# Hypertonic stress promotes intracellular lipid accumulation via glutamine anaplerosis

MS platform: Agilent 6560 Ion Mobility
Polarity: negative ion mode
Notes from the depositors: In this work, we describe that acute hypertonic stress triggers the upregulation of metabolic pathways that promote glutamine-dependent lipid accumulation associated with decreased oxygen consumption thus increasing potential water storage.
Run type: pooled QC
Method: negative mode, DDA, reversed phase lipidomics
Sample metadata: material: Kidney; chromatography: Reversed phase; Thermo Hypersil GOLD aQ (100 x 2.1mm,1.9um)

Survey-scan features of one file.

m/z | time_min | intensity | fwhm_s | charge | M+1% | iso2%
251.079 | 1.12 | 3.3e4 | 8 | 1 | 14 | -
266.089 | 1.12 | 3.3e4 | 8 | - | - | -
243.063 | 1.12 | 3.0e4 | 7 | 1 | 14 | -
282.085 | 1.12 | 2.5e4 | 8 | 1 | 16 | -
241.083 | 1.14 | 9.8e4 | 8 | 1 | 16 | -
267.077 | 1.14 | 3.2e4 | 9 | 1 | 15 | -
135.031 | 1.14 | 1.4e4 | 7 | 1 | 12 | -
150.042 | 1.14 | 1.4e4 | 7 | - | - | -
180.067 | 1.15 | 1.5e4 | 8 | 1 | 16 | -
164.072 | 1.18 | 2.7e4 | 7 | 1 | 14 | -
203.083 | 1.19 | 1.4e4 | 8 | 1 | 14 | -
187.042 | 1.26 | 1.3e4 | 6 | - | - | -
235.170 | 1.29 | 1.9e4 | 7 | 1 | 17 | -
242.176 | 1.30 | 7.0e4 | 7 | 1 | 17 | -
353.233 | 1.33 | 1.8e4 | 10 | 1 | 21 | -
333.207 | 1.42 | 1.6e4 | 9 | 1 | 27 | -
374.245 | 1.42 | 1.2e4 | 10 | 1 | 30 | -
283.110 | 1.44 | 1.1e4 | 6 | 1 | 18 | -
329.047 | 1.47 | 1.9e4 | 6 | 1 | 17 | -
236.105 | 1.48 | 5.7e4 | 9 | 1 | 15 | 2
221.155 | 1.48 | 2.6e4 | 10 | 1 | 18 | -
309.171 | 1.48 | 1.7e4 | 8 | 1 | 21 | -
293.176 | 1.50 | 1.1e5 | 8 | 1 | 18 | 3
112.985 | 1.51 | 2.3e4 | 40 | - | - | -
195.139 | 1.55 | 1.2e4 | 11 | 1 | 17 | -
248.973 | 1.58 | 1.9e4 | 43 | - | - | -
297.153 | 3.40 | 1.4e4 | 21 | 1 | 20 | -
522.328 | 3.72 | 1.5e4 | 12 | - | - | -
311.169 | 3.74 | 6.3e4 | 21 | 1 | 21 | 6
319.228 | 3.74 | 2.0e4 | 21 | 1 | 23 | -
498.264 | 3.76 | 2.4e4 | 16 | - | - | -
772.504 | 3.79 | 2.1e4 | 16 | 1 | 46 | 19
506.337 | 3.87 | 6.2e6 | 27 | - | - | -
780.563 | 3.87 | 1.3e4 | 18 | 1 | 52 | -
507.338 | 3.97 | 3.1e6 | 18 | 1 | 18 | 3
460.329 | 3.97 | 5.3e5 | 19 | 1 | 25 | -
921.665 | 3.98 | 1.1e5 | 14 | 1 | 54 | 19
967.669 | 3.98 | 2.2e4 | 14 | 1 | 58 | 21
496.305 | 3.98 | 2.1e4 | 26 | 1 | 32 | 46
112.985 | 4.00 | 5.5e4 | 36 | - | - | -
523.324 | 4.02 | 4.6e4 | 20 | 1 | 34 | -
574.321 | 4.03 | 1.7e4 | 29 | - | - | -
619.289 | 4.03 | 1.2e4 | 22 | - | - | -
512.300 | 4.05 | 2.0e4 | 21 | - | - | -
786.519 | 4.06 | 1.9e4 | 16 | 1 | 55 | 20
999.649 | 4.10 | 2.5e4 | 15 | 1 | 55 | 19
985.613 | 4.13 | 1.7e4 | 14 | 1 | 54 | 23
612.330 | 4.14 | 2.4e4 | 14 | 1 | 40 | -
474.263 | 4.14 | 1.5e4 | 17 | 1 | 28 | -
538.315 | 4.19 | 1.6e5 | 19 | 1 | 31 | -
588.331 | 4.19 | 5.4e4 | 20 | 1 | 32 | -
325.184 | 4.21 | 7.8e4 | 18 | 1 | 20 | 6
293.179 | 4.25 | 1.2e4 | 19 | 1 | 20 | -
478.294 | 4.26 | 2.6e4 | 17 | - | - | -
524.279 | 4.27 | 1.9e5 | 18 | 1 | 29 | -
450.263 | 4.27 | 6.4e4 | 24 | 1 | 26 | -
961.612 | 4.27 | 1.4e4 | 27 | 1 | 60 | -
135.031 | 4.27 | 1.3e4 | 23 | - | - | -
498.320 | 4.41 | 1.1e4 | 14 | 1 | 33 | -
500.279 | 4.44 | 4.0e5 | 19 | 1 | 26 | -
564.331 | 4.48 | 3.5e4 | 24 | 1 | 37 | -
614.346 | 4.48 | 1.9e4 | 23 | - | - | -
476.278 | 4.56 | 2.4e4 | 28 | - | - | -
526.295 | 4.60 | 9.0e4 | 22 | 1 | 32 | -
524.335 | 4.60 | 1.5e4 | 16 | 1 | 28 | -
621.304 | 4.61 | 2.9e4 | 18 | 1 | 34 | -
552.330 | 4.66 | 1.1e4 | 16 | 1 | 33 | -
339.200 | 4.68 | 5.8e4 | 18 | 1 | 19 | 7
483.273 | 4.69 | 1.2e4 | 19 | 1 | 29 | -
597.304 | 4.74 | 2.6e4 | 19 | 1 | 38 | -
590.346 | 4.81 | 3.1e4 | 29 | 1 | 36 | -
522.284 | 4.89 | 2.2e4 | 24 | 1 | 31 | -
509.289 | 4.90 | 3.2e4 | 22 | - | - | -
534.365 | 4.96 | 5.1e4 | 13 | 1 | 32 | 8
616.362 | 4.97 | 1.2e4 | 26 | 1 | 35 | 16
502.294 | 5.00 | 6.9e4 | 27 | 1 | 30 | -
540.331 | 5.01 | 7.9e5 | 14 | 1 | 26 | 5
480.310 | 5.01 | 9.9e4 | 14 | 1 | 26 | 5
1035.662 | 5.01 | 2.5e4 | 9 | 1 | 57 | 22
1061.678 | 5.01 | 1.8e4 | 15 | 1 | 65 | 22
1068.722 | 5.07 | 2.4e4 | 9 | 1 | 51 | 20
473.283 | 5.11 | 4.4e4 | 16 | 1 | 33 | 8
489.277 | 5.15 | 2.0e4 | 16 | 1 | 36 | 11
980.670 | 5.15 | 1.1e4 | 10 | - | - | -
452.279 | 5.17 | 1.2e5 | 12 | 1 | 27 | 4
573.391 | 5.17 | 1.1e6 | 13 | 1 | 27 | 6
513.369 | 5.17 | 9.4e4 | 14 | 1 | 28 | -
572.384 | 5.18 | 6.4e4 | 13 | - | - | -
1094.738 | 5.18 | 4.7e4 | 10 | 1 | 63 | 20
1101.781 | 5.18 | 3.8e4 | 10 | 1 | 59 | 19
1006.686 | 5.18 | 2.2e4 | 17 | 1 | 58 | -
566.347 | 5.22 | 6.7e5 | 16 | 1 | 30 | 6
999.641 | 5.22 | 1.2e4 | 18 | 1 | 63 | -
1087.693 | 5.23 | 1.7e4 | 12 | 1 | 58 | -
528.310 | 5.28 | 6.5e4 | 22 | 1 | 33 | -
485.339 | 5.36 | 2.7e5 | 12 | 1 | 25 | 5
484.332 | 5.36 | 1.6e4 | 13 | - | - | -
478.295 | 5.37 | 4.2e5 | 20 | 1 | 24 | -
578.354 | 5.40 | 1.9e4 | 13 | 1 | 35 | -
301.217 | 5.43 | 2.3e4 | 11 | 1 | 22 | -
